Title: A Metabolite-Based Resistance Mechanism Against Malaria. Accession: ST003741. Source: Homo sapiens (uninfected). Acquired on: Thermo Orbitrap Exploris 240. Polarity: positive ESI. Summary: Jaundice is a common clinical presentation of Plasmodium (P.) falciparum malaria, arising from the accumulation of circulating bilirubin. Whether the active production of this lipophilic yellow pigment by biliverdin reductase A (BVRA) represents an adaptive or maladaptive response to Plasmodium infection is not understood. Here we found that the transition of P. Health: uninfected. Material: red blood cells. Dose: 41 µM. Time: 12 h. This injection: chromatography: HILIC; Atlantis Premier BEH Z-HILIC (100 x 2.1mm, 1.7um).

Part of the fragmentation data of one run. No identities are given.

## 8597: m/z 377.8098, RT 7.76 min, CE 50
51.2539 <0.95>
56.8996 <0.98>
77.4858 <1.00>
93.5919 <0.95>
99.7250 <0.90>

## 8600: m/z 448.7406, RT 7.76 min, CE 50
63.2866 <0.67>
94.0874 <0.80>
112.8955 <1.00>

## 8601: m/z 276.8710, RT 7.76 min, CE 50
86.3984 <1.00>
96.4159 <0.85>
151.6793 <0.90>

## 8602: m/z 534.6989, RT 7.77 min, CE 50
112.8959 <0.94>
114.8935 <0.87>
213.0154 <1.00>
485.3574 <0.88>

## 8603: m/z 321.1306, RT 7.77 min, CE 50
126.1645 <0.96>
160.5407 <0.99>
164.3022 <1.00>
174.7285 <0.88>

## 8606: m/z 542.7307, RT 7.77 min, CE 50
122.9244 <1.00>
206.8857 <0.47>
290.8473 <0.03>

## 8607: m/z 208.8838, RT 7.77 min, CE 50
55.2113 <0.04>
122.9246 <0.51>
124.9225 <1.00>
129.6051 <0.04>
132.4834 <0.04>
156.8768 <0.05>

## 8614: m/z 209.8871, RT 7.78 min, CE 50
50.1939 <1.00>
65.9943 <0.88>
94.1640 <0.63>
159.6698 <0.68>
170.4389 <0.68>

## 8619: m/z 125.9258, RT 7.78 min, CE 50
40.9612 <0.83>
75.4306 <0.56>
108.0450 <1.00>

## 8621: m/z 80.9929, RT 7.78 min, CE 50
50.0214 <0.83>
50.8793 <1.00>
67.3608 <0.97>

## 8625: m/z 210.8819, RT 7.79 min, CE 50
56.8011 <1.00>
100.8556 <0.86>
124.9236 <0.86>
186.5424 <0.76>
192.3531 <0.80>
200.6772 <0.85>

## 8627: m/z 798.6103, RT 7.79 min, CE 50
122.9249 <1.00>
124.9230 <0.62>
206.8867 <0.58>
208.8848 <0.47>
286.2165 <0.19>
292.8451 <0.29>

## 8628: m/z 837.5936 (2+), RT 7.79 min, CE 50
176.8309 <0.80>
206.8872 <0.85>
232.4944 <0.88>
501.0373 <1.00>

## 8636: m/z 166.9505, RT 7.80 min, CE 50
56.0528 <1.00>
98.5705 <0.95>
150.7747 <0.90>

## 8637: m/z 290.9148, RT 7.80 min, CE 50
74.7582 <0.01>
78.8211 <0.02>
100.5296 <0.02>
100.7536 <0.01>
109.6188 <0.01>
116.0804 <0.02>
122.9244 <1.00>

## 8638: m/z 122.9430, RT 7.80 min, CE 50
80.8838 <0.97>
94.9295 <1.00>

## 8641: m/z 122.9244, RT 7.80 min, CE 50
40.0613 <0.19>
76.0942 <0.31>
102.0728 <0.14>
122.9246 <1.00>

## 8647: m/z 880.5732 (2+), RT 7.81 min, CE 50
206.8863 <0.99>
208.8848 <0.47>
286.4585 <0.17>
290.8485 <1.00>
292.8464 <0.45>
309.2618 <0.15>
357.8241 <0.18>
747.8745 <0.17>
783.1219 <0.19>

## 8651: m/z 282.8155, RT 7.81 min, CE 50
77.8759 <0.79>
114.8931 <1.00>

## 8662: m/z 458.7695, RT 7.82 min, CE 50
56.0478 <0.03>
92.6201 <0.04>
122.9245 <1.00>
129.2674 <0.05>
206.8856 <0.24>

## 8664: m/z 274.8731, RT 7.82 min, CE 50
50.4123 <0.36>
91.7987 <0.32>
122.9247 <1.00>
146.9970 <0.39>
153.4680 <0.29>
160.5505 <0.31>
161.6496 <0.29>

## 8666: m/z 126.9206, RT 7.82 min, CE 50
40.9613 <1.00>
56.7258 <0.36>
65.7359 <0.43>
76.7531 <0.38>
86.7224 <0.46>
89.0686 <0.42>
98.9420 <0.41>

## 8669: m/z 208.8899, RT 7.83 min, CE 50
51.7466 <0.26>
97.8918 <0.27>
99.4910 <0.30>
108.8172 <0.27>
121.2577 <0.31>
122.9251 <0.46>
124.9228 <1.00>

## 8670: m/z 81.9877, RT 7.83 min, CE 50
40.9613 <1.00>

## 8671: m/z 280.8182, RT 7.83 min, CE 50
93.1061 <0.60>
112.8958 <1.00>
138.0893 <0.45>
217.1840 <0.44>

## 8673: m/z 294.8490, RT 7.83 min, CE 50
61.8560 <0.82>
63.9841 <0.78>
93.6977 <0.86>
196.6860 <1.00>
241.7829 <0.93>

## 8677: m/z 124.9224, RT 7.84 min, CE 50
40.9612 <1.00>
115.1382 <0.06>

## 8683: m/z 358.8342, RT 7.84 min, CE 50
51.6491 <0.81>
84.1813 <0.80>
94.0955 <0.87>
122.9242 <1.00>
149.9984 <0.85>

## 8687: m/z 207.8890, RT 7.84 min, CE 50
56.0621 <0.90>
152.1661 <0.86>
154.0458 <1.00>
192.8315 <0.85>

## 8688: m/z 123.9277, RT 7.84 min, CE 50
51.2064 <1.00>
120.8460 <0.80>

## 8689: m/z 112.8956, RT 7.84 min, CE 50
44.0494 <0.26>
56.0495 <0.16>
70.0650 <0.81>
96.0808 <1.00>
112.8959 <0.14>

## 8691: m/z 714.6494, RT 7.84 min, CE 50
92.1049 <0.89>
99.0635 <0.76>
193.2086 <1.00>
258.3427 <0.89>

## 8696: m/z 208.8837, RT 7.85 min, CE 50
51.9871 <0.77>
54.4231 <0.78>
57.3724 <0.80>
63.5422 <1.00>

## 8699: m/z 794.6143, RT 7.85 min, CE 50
122.9250 <1.00>
190.1944 <0.19>
206.8857 <0.66>
575.1009 <0.18>

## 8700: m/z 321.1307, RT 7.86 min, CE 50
96.8900 <0.96>
117.0963 <0.92>
238.2258 <1.00>
315.1693 <0.91>

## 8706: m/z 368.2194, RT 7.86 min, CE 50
71.3009 <0.87>
72.8616 <0.81>
112.8215 <0.88>
144.2227 <1.00>
241.9644 <0.88>
251.4445 <0.88>
323.9032 <0.94>

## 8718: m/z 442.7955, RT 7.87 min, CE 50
67.6406 <0.54>
70.5332 <0.53>
73.5656 <0.46>
122.9250 <1.00>
127.3088 <0.56>
138.4079 <0.47>
181.5704 <0.48>
223.5480 <0.44>
304.6078 <0.47>
316.8105 <0.58>

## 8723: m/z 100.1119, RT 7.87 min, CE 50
55.0543 <0.45>
100.1121 <1.00>

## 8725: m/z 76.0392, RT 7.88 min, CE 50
46.2884 <0.60>
61.8644 <0.62>
63.5271 <0.60>
76.0394 <1.00>

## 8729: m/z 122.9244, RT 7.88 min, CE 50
63.8831 <0.17>
76.0942 <1.00>
80.0496 <0.64>

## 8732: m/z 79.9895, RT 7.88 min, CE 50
65.1833 <0.85>
73.8392 <1.00>

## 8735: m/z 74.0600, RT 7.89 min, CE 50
46.0651 <1.00>
74.0604 <0.07>

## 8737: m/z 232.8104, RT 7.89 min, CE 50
50.6431 <0.91>
85.5732 <0.93>
91.4722 <1.00>
115.3248 <0.78>

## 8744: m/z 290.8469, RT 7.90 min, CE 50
54.7352 <0.06>
117.4539 <0.06>
120.0529 <0.06>
122.9245 <1.00>
161.9881 <0.06>

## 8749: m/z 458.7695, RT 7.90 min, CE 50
58.4322 <0.20>
68.8202 <0.20>
73.0922 <0.18>
77.6436 <0.22>
96.4033 <0.18>
122.9245 <1.00>
365.6469 <0.21>
386.8939 <0.23>

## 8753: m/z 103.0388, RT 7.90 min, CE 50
58.0652 <0.60>
67.9961 <0.36>
86.0965 <1.00>

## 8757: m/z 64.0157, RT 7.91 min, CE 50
44.7025 <1.00>

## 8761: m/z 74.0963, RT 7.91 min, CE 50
46.0651 <0.10>
74.0964 <1.00>

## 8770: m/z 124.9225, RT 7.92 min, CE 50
40.9613 <1.00>
107.0602 <0.51>

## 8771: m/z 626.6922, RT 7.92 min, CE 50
122.9244 <1.00>
167.1623 <0.59>
360.1943 <0.64>
548.7436 <0.67>

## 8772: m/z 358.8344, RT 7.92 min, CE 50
56.7140 <0.78>
84.4583 <0.80>
89.6538 <0.80>
137.3248 <0.88>
187.2993 <0.89>
218.4949 <0.83>
258.1472 <0.92>
269.3137 <1.00>

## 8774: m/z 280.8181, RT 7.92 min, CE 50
52.4719 <0.54>
69.7580 <0.60>
86.2904 <0.55>
101.0721 <0.61>
104.5581 <0.57>
112.8965 <1.00>
138.4879 <0.62>
228.4216 <0.74>
249.4581 <0.58>
251.7860 <0.54>

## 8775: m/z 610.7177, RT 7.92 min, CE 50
111.4862 <0.68>
122.9248 <1.00>
192.6969 <0.56>
196.9490 <0.58>
579.9811 <0.58>

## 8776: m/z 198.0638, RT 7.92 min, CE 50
45.9918 <0.73>
50.9919 <0.77>
84.0286 <0.80>
134.0604 <1.00>

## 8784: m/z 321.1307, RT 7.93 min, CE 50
72.4248 <0.81>
89.5702 <0.80>
89.7170 <0.89>
91.8523 <0.86>
95.0490 <0.84>
103.3945 <0.98>
129.2066 <0.94>
274.5585 <1.00>
292.8044 <1.00>

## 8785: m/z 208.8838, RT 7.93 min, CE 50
58.1648 <0.92>
94.3011 <1.00>
99.0056 <0.98>
123.4421 <1.00>

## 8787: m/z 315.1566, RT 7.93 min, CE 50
77.7720 <0.96>
87.9069 <0.97>
91.6746 <0.98>
105.7030 <1.00>
107.9291 <0.92>

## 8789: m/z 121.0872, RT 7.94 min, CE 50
52.5545 <0.12>
63.7917 <0.13>
74.0785 <1.00>
83.2756 <0.15>
121.0877 <0.29>

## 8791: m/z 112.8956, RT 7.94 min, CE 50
44.0494 <0.17>
70.0651 <1.00>
96.0808 <0.76>
112.8958 <0.20>

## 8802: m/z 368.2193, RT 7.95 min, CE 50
65.0605 <0.84>
77.0982 <0.78>
212.1591 <1.00>
247.8689 <0.97>

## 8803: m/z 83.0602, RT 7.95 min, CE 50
42.0338 <1.00>
83.0603 <0.33>

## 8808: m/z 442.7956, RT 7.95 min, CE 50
72.4641 <0.59>
122.9247 <1.00>

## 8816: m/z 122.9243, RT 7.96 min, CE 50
48.3566 <0.18>
56.8383 <0.21>
72.4649 <0.21>
73.8030 <0.17>
76.0943 <1.00>
79.1360 <0.19>
80.0496 <0.72>
94.2746 <0.20>
105.6234 <0.20>

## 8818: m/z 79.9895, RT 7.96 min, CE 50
59.7043 <1.00>

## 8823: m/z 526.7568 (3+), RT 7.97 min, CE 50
159.0109 <0.85>
203.6520 <0.82>
288.2305 <0.91>
312.2307 <1.00>
458.3228 <0.89>
1051.6493 <0.93>

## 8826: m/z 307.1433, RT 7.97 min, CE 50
114.6322 <0.60>
234.4715 <0.64>
261.1387 <1.00>
277.3799 <0.60>

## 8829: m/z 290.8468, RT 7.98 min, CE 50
68.2338 <0.13>
95.0209 <0.13>
122.9243 <1.00>
172.6147 <0.14>

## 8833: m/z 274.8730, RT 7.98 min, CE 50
65.2030 <0.36>
122.9249 <1.00>
158.9674 <0.34>

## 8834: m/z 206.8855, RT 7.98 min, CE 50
68.3064 <1.00>
106.7899 <0.97>

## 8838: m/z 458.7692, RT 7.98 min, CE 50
62.6466 <0.60>
74.7941 <0.64>
88.5047 <0.57>
122.9246 <1.00>
159.0337 <0.67>
242.6593 <0.70>
370.8193 <0.61>

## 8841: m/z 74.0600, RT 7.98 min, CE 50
46.0651 <1.00>
74.0601 <0.08>

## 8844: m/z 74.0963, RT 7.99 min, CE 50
46.0651 <0.11>
74.0964 <1.00>

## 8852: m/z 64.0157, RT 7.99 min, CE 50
40.4514 <0.86>
41.1951 <0.86>
41.6242 <1.00>
46.0818 <0.95>
49.0084 <0.95>
49.2048 <0.86>
51.0585 <0.82>
52.4506 <0.90>
52.6943 <0.91>
53.1186 <0.99>
53.1683 <1.00>
54.0174 <0.92>
55.4225 <0.93>
62.4896 <0.95>

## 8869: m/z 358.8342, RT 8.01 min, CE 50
52.3166 <0.96>
179.3843 <1.00>

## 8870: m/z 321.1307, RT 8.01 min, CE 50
52.6824 <0.86>
62.3432 <1.00>
65.8806 <0.92>
71.6571 <0.87>
112.8960 <0.90>
127.3235 <0.95>

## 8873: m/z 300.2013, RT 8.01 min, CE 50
61.3217 <1.00>
261.7033 <0.93>

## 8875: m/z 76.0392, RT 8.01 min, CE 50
59.0335 <0.65>
76.0396 <1.00>

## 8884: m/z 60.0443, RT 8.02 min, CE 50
42.0337 <0.03>
42.7595 <0.01>
43.0178 <0.36>
43.1535 <0.01>
49.5516 <0.01>
60.0443 <1.00>

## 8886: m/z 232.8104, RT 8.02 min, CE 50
50.9484 <0.93>
53.0898 <1.00>
58.9762 <0.79>
64.2559 <0.78>
66.2196 <0.75>
69.6283 <0.84>
86.1541 <0.88>
130.8352 <0.84>

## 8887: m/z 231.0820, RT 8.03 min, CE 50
56.9917 <1.00>
82.5082 <0.84>
138.3367 <0.94>
217.9000 <0.73>

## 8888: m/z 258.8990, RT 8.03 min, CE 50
50.0185 <0.77>
90.6693 <0.69>
99.1997 <0.65>
169.2680 <0.69>
185.0579 <1.00>

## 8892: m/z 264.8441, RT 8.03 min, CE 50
55.3190 <0.79>
72.6954 <0.78>
83.5104 <0.80>
112.8956 <1.00>
120.0164 <0.67>
138.8422 <0.81>
198.3804 <0.69>

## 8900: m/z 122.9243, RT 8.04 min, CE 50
76.0942 <1.00>
80.0496 <0.49>
118.8560 <0.17>

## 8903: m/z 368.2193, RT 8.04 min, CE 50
66.0404 <0.94>
97.9311 <0.90>
154.8138 <0.90>
238.8045 <1.00>

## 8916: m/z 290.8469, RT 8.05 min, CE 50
57.1508 <0.49>
87.1799 <0.55>
101.9131 <0.43>
110.7104 <0.58>
111.7428 <0.49>
116.4373 <0.41>
122.9245 <1.00>
173.3828 <0.50>
173.9183 <0.43>
217.7426 <0.55>

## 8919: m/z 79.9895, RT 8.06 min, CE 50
56.9099 <1.00>
59.0731 <0.92>

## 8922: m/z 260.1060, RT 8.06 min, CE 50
60.0807 <0.26>
61.8101 <0.16>
67.4591 <0.15>
142.0194 <0.27>
150.7021 <0.18>
187.2963 <0.17>
201.0931 <1.00>

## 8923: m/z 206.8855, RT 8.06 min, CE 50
49.7958 <0.93>
52.7867 <0.90>
66.3587 <1.00>
131.3504 <0.91>
179.2057 <0.96>

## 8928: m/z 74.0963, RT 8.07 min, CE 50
46.0651 <0.11>
74.0964 <1.00>

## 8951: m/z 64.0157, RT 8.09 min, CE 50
42.0210 <0.81>
42.5972 <0.80>
42.9550 <0.91>
44.8199 <0.84>
44.8734 <0.86>
45.7079 <0.90>
45.9375 <0.83>
46.2354 <0.87>
51.7628 <0.84>
52.0670 <0.84>
52.1698 <0.86>
55.5499 <1.00>
56.5772 <0.97>
58.8919 <0.80>

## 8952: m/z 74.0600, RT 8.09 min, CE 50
46.0651 <1.00>
74.0602 <0.09>
